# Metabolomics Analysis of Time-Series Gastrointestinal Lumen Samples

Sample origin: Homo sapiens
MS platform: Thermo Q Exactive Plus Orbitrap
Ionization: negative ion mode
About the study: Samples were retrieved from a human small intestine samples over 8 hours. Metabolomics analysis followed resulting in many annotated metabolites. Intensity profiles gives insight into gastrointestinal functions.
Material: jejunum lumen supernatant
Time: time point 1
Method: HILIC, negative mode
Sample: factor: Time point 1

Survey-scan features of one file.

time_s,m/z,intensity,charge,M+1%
265,92.9263,1.3e5,-,-
265,180.8980,6.9e4,-,-
265,235.9247,5.7e4,-,-
266,289.0916,2.7e5,1,14
266,325.0679,2.5e5,-,-
266,327.0649,8.4e4,1,16
266,170.8691,5.1e4,-,-
266,160.8403,4.6e5,-,-
266,102.9470,1.2e5,-,-
266,144.9217,4.9e5,-,-
266,335.0969,2.7e5,1,14
266,164.8344,1.4e5,-,-
266,65.0129,2.3e5,-,-
266,189.8561,9.5e4,-,-
266,102.9551,7.0e4,-,-
267,112.9839,4.9e5,-,-
267,187.8594,1.5e5,-,-
267,114.0179,1.1e5,-,-
268,162.8374,4.5e5,-,-
268,119.9452,7.2e4,-,-
268,240.0267,1.4e5,-,-
269,134.8634,5.0e5,-,-
269,136.8613,1.8e5,-,-
269,98.9051,7.3e4,-,-
269,102.9551,7.5e4,-,-
269,228.9921,5.9e4,-,-
269,144.9217,4.4e5,-,-
269,240.9096,6.7e4,-,-
269,226.9950,1.7e5,-,-
269,138.9858,5.7e4,-,-
269,112.9839,4.9e5,-,-
269,171.9453,8.6e4,-,-
270,249.0174,7.4e4,-,-
270,189.0501,5.6e4,-,-
270,213.7825,2.7e5,-,-
270,215.7800,1.7e5,-,-
270,211.7848,1.4e5,-,-
270,171.0394,1.2e5,-,-
270,178.8136,4.3e5,-,-
270,176.8157,2.6e5,-,-
